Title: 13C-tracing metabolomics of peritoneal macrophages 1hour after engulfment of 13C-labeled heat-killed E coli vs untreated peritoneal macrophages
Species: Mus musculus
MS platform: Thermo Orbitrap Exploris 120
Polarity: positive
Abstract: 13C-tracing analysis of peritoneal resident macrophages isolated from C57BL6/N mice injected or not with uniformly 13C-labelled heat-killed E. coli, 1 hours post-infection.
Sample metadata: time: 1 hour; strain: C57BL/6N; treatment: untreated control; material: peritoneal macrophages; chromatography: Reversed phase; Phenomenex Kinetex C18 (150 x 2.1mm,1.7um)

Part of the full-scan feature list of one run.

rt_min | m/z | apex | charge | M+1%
1.52 | 100.510 | 5.5e5 | - | -
1.52 | 87.004 | 1.7e5 | - | -
1.52 | 110.522 | 6.9e4 | - | -
1.53 | 200.972 | 1.6e5 | - | -
1.55 | 89.507 | 1.2e6 | - | -
1.55 | 81.521 | 1.1e6 | - | -
1.55 | 159.965 | 7.4e4 | - | -
1.57 | 176.972 | 5.6e5 | - | -
1.58 | 110.522 | 5.9e4 | - | -
1.60 | 83.038 | 9.3e4 | - | -
1.61 | 195.123 | 5.9e4 | - | -
1.61 | 89.507 | 1.2e6 | - | -
1.61 | 81.521 | 1.0e6 | - | -
1.61 | 82.537 | 1.0e6 | - | -
1.62 | 186.956 | 8.2e5 | - | -
1.62 | 90.009 | 5.7e4 | - | -
1.62 | 202.078 | 9.6e5 | - | -
1.64 | 199.988 | 2.9e5 | - | -
1.64 | 81.521 | 9.8e5 | - | -
1.64 | 110.020 | 7.4e5 | - | -
1.64 | 102.034 | 6.9e5 | - | -
1.65 | 194.118 | 3.0e5 | - | -
1.65 | 102.128 | 2.0e5 | - | -
1.66 | 81.521 | 9.5e5 | - | -
1.66 | 204.967 | 1.3e5 | - | -
1.66 | 210.112 | 8.7e4 | - | -
1.67 | 173.078 | 1.5e5 | - | -
1.67 | 203.139 | 6.5e4 | - | -
1.67 | 233.150 | 9.1e4 | - | -
1.68 | 139.574 | 8.4e5 | - | -
1.68 | 84.081 | 7.2e5 | - | -
1.69 | 81.521 | 1.2e6 | - | -
1.69 | 302.196 | 2.6e5 | - | -
1.69 | 243.183 | 1.5e5 | - | -
1.69 | 110.522 | 9.3e4 | - | -
1.69 | 709.649 | 1.2e6 | 1 | 31
1.69 | 621.444 | 1.1e6 | - | -
1.69 | 710.507 | 8.7e5 | - | -
1.69 | 679.211 | 8.7e5 | - | -
1.69 | 621.570 | 8.3e5 | - | -
1.69 | 678.924 | 8.3e5 | - | -
1.69 | 792.078 | 7.1e5 | - | -
1.69 | 679.354 | 6.8e5 | - | -
1.69 | 792.412 | 4.2e5 | - | -
1.69 | 660.917 | 4.1e5 | - | -
1.69 | 770.734 | 4.0e5 | - | -
1.69 | 678.781 | 3.8e5 | - | -
1.69 | 621.820 | 3.5e5 | - | -
1.69 | 660.630 | 3.4e5 | - | -
1.69 | 771.068 | 2.5e5 | - | -
1.69 | 679.640 | 1.9e5 | - | -
1.69 | 78.882 | 1.9e5 | - | -
1.69 | 578.302 | 1.6e5 | - | -
1.69 | 770.400 | 1.4e5 | - | -
1.69 | 256.850 | 1.3e5 | 3 | 46
1.69 | 263.684 | 6.6e4 | - | -
1.70 | 621.319 | 1.2e6 | - | -
1.70 | 680.783 | 1.2e6 | 1 | 26
1.70 | 82.537 | 1.1e6 | - | -
1.70 | 596.062 | 1.1e6 | - | -
1.70 | 794.914 | 1.1e6 | - | -
1.70 | 596.187 | 1.0e6 | - | -
1.70 | 621.194 | 9.4e5 | 2 | 51
1.70 | 679.067 | 8.0e5 | - | -
1.70 | 681.642 | 7.8e5 | - | -
1.70 | 794.080 | 7.8e5 | 1 | 76
1.70 | 596.312 | 7.0e5 | - | -
1.70 | 827.756 | 6.8e5 | - | -
1.70 | 791.911 | 5.3e5 | 3 | 130
1.70 | 100.510 | 5.1e5 | - | -
1.70 | 596.437 | 4.7e5 | - | -
1.70 | 679.497 | 4.0e5 | - | -
1.70 | 660.773 | 3.6e5 | - | -
1.70 | 953.095 | 3.1e5 | - | -
1.70 | 621.068 | 2.9e5 | - | -
1.70 | 770.567 | 2.7e5 | 3 | 129
1.70 | 952.894 | 2.6e5 | - | -
1.70 | 594.310 | 2.5e5 | - | -
1.70 | 594.435 | 2.4e5 | - | -
1.70 | 677.639 | 2.3e5 | - | -
1.70 | 677.352 | 2.2e5 | - | -
1.70 | 594.184 | 2.1e5 | 2 | 58
1.70 | 217.105 | 2.0e5 | - | -
1.70 | 677.782 | 1.9e5 | - | -
1.70 | 594.560 | 1.7e5 | - | -
1.70 | 792.746 | 1.7e5 | - | -
1.70 | 593.059 | 1.4e5 | - | -
1.70 | 683.354 | 1.1e5 | - | -
1.70 | 592.934 | 9.7e4 | - | -
1.70 | 790.578 | 9.0e4 | - | -
1.70 | 195.123 | 8.9e4 | - | -
1.70 | 823.931 | 8.3e4 | - | -
1.70 | 712.220 | 8.2e4 | - | -
1.70 | 830.756 | 7.6e4 | - | -
1.70 | 712.506 | 6.0e4 | - | -
1.70 | 836.909 | 5.9e4 | - | -
1.70 | 706.370 | 1.5e5 | - | -
1.70 | 823.596 | 1.3e5 | - | -
1.70 | 712.364 | 8.3e4 | - | -
1.70 | 192.138 | 7.8e4 | - | -
1.70 | 712.077 | 6.6e4 | - | -
1.70 | 258.170 | 6.0e4 | - | -
1.70 | 280.129 | 9.4e5 | 1 | 12
1.70 | 253.118 | 1.7e5 | - | -
1.70 | 683.211 | 5.7e4 | - | -
1.71 | 261.131 | 5.9e5 | - | -
1.71 | 239.149 | 5.7e5 | - | -
1.71 | 229.155 | 1.6e5 | - | -
1.71 | 256.175 | 1.1e5 | - | -
1.71 | 294.861 | 4.8e5 | 3 | 53
1.71 | 146.118 | 2.1e5 | - | -
1.71 | 267.134 | 1.9e5 | - | -
1.71 | 275.110 | 1.6e5 | - | -
1.71 | 295.165 | 1.3e5 | - | -
1.71 | 223.108 | 8.7e4 | - | -
1.72 | 188.071 | 1.1e6 | 1 | 13
1.72 | 237.123 | 1.8e5 | - | -
1.72 | 281.113 | 8.5e4 | - | -
1.72 | 216.134 | 8.1e4 | - | -
1.72 | 295.129 | 6.2e4 | - | -
1.72 | 231.170 | 4.7e5 | 1 | 11
1.72 | 99.081 | 4.2e5 | - | -
1.72 | 271.845 | 1.2e5 | 3 | 61
1.73 | 305.157 | 4.7e5 | - | -
1.73 | 283.175 | 4.6e5 | - | -
1.73 | 300.201 | 3.8e5 | 2 | 32
1.73 | 157.084 | 8.9e4 | - | -
1.73 | 263.142 | 2.3e5 | - | -
1.73 | 319.136 | 1.6e5 | - | -
1.73 | 201.008 | 1.4e5 | - | -
1.73 | 314.181 | 1.0e5 | - | -
1.74 | 713.203 | 1.1e6 | 3 | 103
1.74 | 344.228 | 9.3e5 | 1 | 17
1.74 | 713.704 | 7.8e5 | - | -
1.74 | 713.036 | 5.2e5 | - | -
1.74 | 349.183 | 4.6e5 | 1 | 13
1.74 | 611.604 | 4.3e5 | - | -
1.74 | 327.201 | 3.7e5 | 1 | 13
1.74 | 611.461 | 3.7e5 | - | -
1.74 | 855.642 | 3.4e5 | - | -
1.74 | 856.044 | 3.0e5 | - | -
1.74 | 715.778 | 2.2e5 | - | -
1.74 | 715.979 | 2.2e5 | - | -
1.74 | 370.126 | 2.1e5 | - | -
1.74 | 596.817 | 2.0e5 | - | -
1.74 | 180.102 | 2.0e5 | - | -
1.74 | 611.890 | 1.9e5 | - | -
1.74 | 183.099 | 1.8e5 | - | -
1.74 | 596.985 | 1.8e5 | - | -
1.74 | 856.244 | 1.6e5 | - | -
1.74 | 158.096 | 1.1e5 | - | -
1.74 | 143.107 | 6.2e4 | - | -
1.74 | 705.139 | 6.6e5 | - | -
1.74 | 769.151 | 6.0e5 | - | -
1.74 | 705.223 | 5.9e5 | - | -
1.74 | 769.243 | 5.6e5 | - | -
1.74 | 705.056 | 4.2e5 | 3 | 82
1.74 | 769.061 | 3.9e5 | - | -
1.74 | 704.973 | 3.3e5 | 3 | 135
1.74 | 846.066 | 2.9e5 | - | -
1.74 | 265.155 | 2.8e5 | - | -
1.74 | 768.970 | 2.8e5 | - | -
1.74 | 705.474 | 2.7e5 | - | -
1.74 | 651.053 | 2.6e5 | - | -
1.74 | 845.866 | 2.4e5 | - | -
1.74 | 939.850 | 2.3e5 | - | -
1.74 | 846.167 | 2.2e5 | - | -
1.74 | 650.975 | 1.9e5 | - | -
1.74 | 846.267 | 1.9e5 | - | -
1.74 | 830.224 | 1.7e5 | - | -
1.74 | 691.854 | 1.7e5 | 3 | 138
1.74 | 358.207 | 1.6e5 | - | -
1.74 | 939.739 | 1.4e5 | - | -
1.74 | 830.425 | 1.3e5 | - | -
1.74 | 651.129 | 1.3e5 | - | -
1.74 | 363.163 | 1.1e5 | - | -
1.74 | 779.792 | 6.8e4 | - | -
1.75 | 388.254 | 1.1e6 | 1 | 15
1.75 | 114.091 | 9.3e5 | - | -
1.75 | 393.210 | 4.0e5 | - | -
1.75 | 769.425 | 3.2e5 | - | -
1.75 | 769.334 | 3.2e5 | - | -
1.75 | 371.228 | 3.2e5 | - | -
1.75 | 845.966 | 2.4e5 | - | -
1.75 | 225.110 | 1.3e5 | - | -
1.75 | 382.126 | 8.9e4 | - | -
1.75 | 245.186 | 9.8e5 | 1 | 14
1.75 | 544.287 | 4.0e5 | - | -
1.75 | 329.150 | 2.6e5 | - | -
1.75 | 402.233 | 2.0e5 | - | -
1.75 | 227.125 | 1.1e5 | - | -
1.75 | 808.998 | 9.7e4 | - | -
1.75 | 246.170 | 8.1e4 | - | -
1.75 | 432.280 | 9.8e5 | 1 | 19
1.75 | 437.236 | 3.5e5 | - | -
1.75 | 415.254 | 2.5e5 | - | -
1.75 | 110.522 | 1.8e5 | - | -
1.75 | 90.008 | 9.6e4 | - | -
1.75 | 181.083 | 6.0e4 | - | -
1.76 | 476.307 | 9.1e5 | - | -
1.76 | 357.214 | 5.1e5 | - | -
1.76 | 481.262 | 3.2e5 | - | -
1.76 | 459.280 | 2.2e5 | - | -
1.76 | 446.260 | 1.7e5 | - | -
1.76 | 227.175 | 7.6e4 | - | -
1.76 | 836.169 | 7.2e4 | - | -
1.76 | 279.170 | 9.6e5 | 1 | 14
1.76 | 520.333 | 6.6e5 | - | -
1.76 | 525.288 | 2.5e5 | - | -
1.76 | 141.091 | 1.1e5 | - | -
1.77 | 564.359 | 5.2e5 | - | -
1.77 | 189.148 | 6.6e5 | 1 | 13
1.77 | 608.386 | 3.3e5 | - | -
1.77 | 173.154 | 1.2e5 | - | -
1.77 | 239.125 | 8.7e4 | - | -
1.77 | 241.141 | 7.4e4 | - | -
1.78 | 241.204 | 2.9e5 | - | -
1.78 | 359.713 | 1.4e5 | - | -
1.78 | 153.127 | 1.0e5 | - | -
1.78 | 211.130 | 1.1e6 | 1 | 10
1.78 | 171.138 | 1.1e6 | 1 | 9
1.78 | 215.125 | 6.8e5 | - | -
1.78 | 398.157 | 4.5e5 | - | -
1.78 | 459.257 | 3.9e5 | 1 | 24
1.78 | 253.141 | 3.7e5 | - | -
1.78 | 99.014 | 2.7e5 | - | -
1.78 | 734.884 | 1.9e5 | 2 | 72
1.78 | 149.023 | 1.8e5 | - | -
1.78 | 381.726 | 1.6e5 | - | -
1.78 | 213.148 | 1.4e5 | - | -
1.78 | 437.275 | 9.3e4 | - | -
1.78 | 99.012 | 8.9e4 | - | -
1.78 | 213.112 | 8.4e4 | - | -
1.78 | 731.392 | 6.5e4 | - | -
1.79 | 260.186 | 3.5e5 | - | -
1.79 | 180.065 | 3.3e5 | - | -
1.79 | 170.118 | 2.3e5 | - | -
1.79 | 210.110 | 2.0e5 | - | -
1.79 | 239.175 | 1.4e5 | - | -
1.79 | 419.264 | 1.0e5 | - | -
1.79 | 257.172 | 8.7e4 | - | -
1.79 | 159.084 | 8.4e4 | - | -
1.79 | 113.096 | 6.2e5 | - | -
1.79 | 691.912 | 2.1e5 | - | -
1.79 | 404.243 | 1.5e5 | - | -
1.79 | 307.115 | 1.4e5 | - | -
1.79 | 223.094 | 9.8e4 | - | -
1.79 | 309.131 | 9.0e4 | - | -
1.79 | 111.081 | 8.8e4 | - | -
1.79 | 281.136 | 8.2e4 | - | -
1.79 | 297.131 | 6.8e4 | - | -
1.79 | 363.238 | 5.2e5 | 1 | 19
1.79 | 171.099 | 3.6e5 | - | -
1.79 | 255.157 | 3.2e5 | - | -
1.79 | 102.536 | 2.0e5 | - | -
1.79 | 123.117 | 2.0e5 | - | -
1.79 | 100.076 | 1.9e5 | - | -
1.79 | 691.662 | 1.6e5 | 2 | 115
1.79 | 267.120 | 1.3e5 | - | -
1.79 | 183.102 | 1.2e5 | - | -
1.79 | 269.172 | 9.7e4 | - | -
1.79 | 198.128 | 8.8e4 | - | -
1.79 | 153.091 | 7.1e4 | - | -
1.79 | 173.030 | 6.7e4 | - | -
1.80 | 111.039 | 4.5e5 | - | -
1.80 | 169.122 | 3.1e5 | - | -
1.80 | 111.117 | 2.1e5 | - | -
1.80 | 355.063 | 1.8e5 | - | -
1.80 | 169.086 | 1.6e5 | - | -
1.80 | 84.045 | 1.5e5 | - | -
1.80 | 107.086 | 5.9e4 | - | -
1.80 | 385.220 | 4.5e5 | 1 | 16
1.80 | 182.190 | 4.4e5 | - | -
1.80 | 295.115 | 2.5e5 | - | -
1.80 | 235.094 | 1.9e5 | - | -
1.80 | 90.008 | 1.0e5 | - | -
1.80 | 291.195 | 9.4e4 | - | -
1.80 | 290.160 | 8.2e4 | - | -
1.80 | 270.042 | 6.2e4 | - | -
1.80 | 139.018 | 6.2e4 | - | -
1.81 | 245.138 | 1.6e5 | - | -
1.81 | 100.011 | 1.4e5 | - | -
1.81 | 362.254 | 1.3e5 | - | -
1.81 | 204.105 | 1.1e5 | - | -
1.81 | 243.280 | 1.1e5 | - | -
1.81 | 174.185 | 8.5e4 | - | -
1.81 | 327.217 | 8.5e4 | - | -
1.81 | 214.141 | 6.5e4 | - | -
1.81 | 345.227 | 2.6e5 | - | -
1.81 | 285.131 | 1.8e5 | - | -
1.81 | 330.206 | 1.6e5 | - | -
1.81 | 255.120 | 1.6e5 | - | -
1.81 | 94.547 | 7.0e4 | - | -
1.81 | 237.149 | 6.8e4 | - | -
1.81 | 203.164 | 6.0e4 | - | -
1.82 | 283.115 | 1.3e5 | - | -
1.82 | 303.058 | 1.1e5 | - | -
1.82 | 313.162 | 1.0e5 | - | -
1.82 | 229.041 | 9.3e4 | - | -
1.82 | 411.199 | 8.0e4 | - | -
1.82 | 123.041 | 7.8e4 | - | -
1.82 | 257.168 | 5.7e4 | - | -
1.82 | 194.115 | 1.7e5 | - | -
1.82 | 341.157 | 1.6e5 | - | -
1.82 | 321.131 | 1.3e5 | - | -
1.82 | 225.146 | 1.0e5 | - | -
1.82 | 299.149 | 6.8e4 | - | -
1.82 | 325.126 | 6.6e4 | - | -
1.82 | 253.105 | 6.4e4 | - | -
1.82 | 355.173 | 6.3e4 | - | -
1.83 | 122.547 | 2.9e5 | - | -
1.83 | 172.133 | 1.2e5 | - | -
1.83 | 265.105 | 9.5e4 | - | -
1.83 | 241.180 | 9.0e4 | - | -
1.83 | 191.164 | 8.2e4 | - | -
1.83 | 344.215 | 6.9e4 | - | -
1.83 | 309.127 | 1.1e6 | 1 | 13
1.83 | 94.045 | 8.9e5 | - | -
1.83 | 185.154 | 1.8e5 | - | -
1.83 | 271.115 | 1.6e5 | - | -
1.83 | 209.115 | 8.6e4 | - | -
1.83 | 426.189 | 7.7e4 | - | -
1.83 | 237.110 | 7.5e4 | - | -
1.84 | 167.013 | 2.5e5 | - | -
1.84 | 805.763 | 2.0e5 | 3 | 78
1.84 | 223.180 | 1.4e5 | - | -
1.84 | 419.264 | 9.5e4 | - | -
1.84 | 94.546 | 9.4e4 | - | -
1.84 | 332.243 | 9.1e4 | - | -
1.84 | 518.322 | 8.8e4 | - | -
1.84 | 296.146 | 8.7e4 | - | -
1.84 | 273.167 | 6.3e5 | 1 | 14
1.84 | 251.185 | 3.5e5 | - | -
1.84 | 281.172 | 1.4e5 | - | -
1.84 | 112.520 | 8.7e4 | - | -
1.84 | 259.190 | 8.5e4 | - | -
1.84 | 116.053 | 6.2e4 | - | -
1.84 | 288.217 | 5.6e4 | - | -
1.84 | 90.009 | 1.3e5 | - | -
1.84 | 95.044 | 1.1e5 | - | -
1.84 | 271.151 | 9.9e4 | - | -
1.85 | 115.076 | 6.5e5 | - | -
1.85 | 137.133 | 6.2e5 | - | -
1.85 | 217.180 | 2.8e5 | - | -
1.85 | 284.058 | 1.5e5 | - | -
1.85 | 186.222 | 1.4e5 | - | -
1.85 | 174.953 | 1.1e5 | - | -
1.85 | 311.146 | 9.3e4 | - | -
1.85 | 201.185 | 8.0e4 | - | -
1.85 | 397.183 | 7.1e4 | - | -
1.85 | 81.070 | 6.4e4 | - | -
1.85 | 97.065 | 6.3e4 | - | -
1.85 | 329.159 | 2.6e5 | 1 | 19
1.85 | 293.136 | 9.8e4 | - | -
1.85 | 361.222 | 8.8e4 | - | -
1.86 | 441.246 | 7.2e5 | 1 | 22
1.86 | 269.136 | 3.6e5 | - | -
1.86 | 172.956 | 3.6e5 | - | -
1.86 | 198.149 | 8.5e4 | - | -
1.86 | 299.149 | 7.1e4 | - | -
1.86 | 357.152 | 5.8e4 | - | -
1.86 | 339.141 | 4.2e5 | 1 | 18
1.86 | 401.253 | 1.2e5 | 1 | 28
1.86 | 283.188 | 1.1e5 | - | -
1.86 | 128.107 | 1.0e5 | - | -
1.86 | 334.186 | 9.5e4 | - | -
1.86 | 267.156 | 9.2e4 | - | -
1.86 | 216.159 | 7.9e4 | - | -
1.86 | 405.284 | 7.5e4 | - | -
1.86 | 171.102 | 6.7e4 | - | -
1.86 | 309.167 | 6.6e4 | - | -
1.87 | 445.277 | 2.0e5 | - | -
1.87 | 187.133 | 1.2e5 | - | -
1.87 | 337.162 | 1.0e5 | - | -
1.87 | 325.227 | 9.0e4 | - | -
1.87 | 423.295 | 8.8e4 | - | -
1.87 | 343.173 | 7.2e4 | - | -
1.87 | 815.989 | 6.0e4 | - | -
1.87 | 349.199 | 6.0e4 | - | -
1.87 | 524.371 | 1.0e6 | 1 | 31
1.87 | 246.243 | 1.0e6 | 1 | 14
1.87 | 239.162 | 2.9e5 | 1 | 15
1.87 | 291.196 | 1.9e5 | - | -
1.87 | 383.204 | 1.3e5 | - | -
1.87 | 251.125 | 1.0e5 | - | -
1.87 | 202.217 | 9.7e4 | - | -
1.87 | 466.329 | 7.1e4 | - | -
1.87 | 399.199 | 6.6e4 | - | -
1.88 | 199.169 | 7.0e5 | 1 | 13
1.88 | 345.227 | 5.3e5 | 1 | 18
1.88 | 131.974 | 2.9e5 | - | -
1.88 | 114.074 | 2.2e5 | - | -
1.88 | 88.509 | 1.8e5 | - | -
1.88 | 309.206 | 1.2e5 | - | -
1.88 | 180.990 | 8.4e4 | - | -
1.88 | 307.152 | 7.0e4 | - | -
1.88 | 142.123 | 5.9e4 | - | -
1.88 | 235.133 | 5.8e4 | - | -
1.88 | 99.512 | 7.7e5 | - | -
1.88 | 99.014 | 3.7e5 | - | -
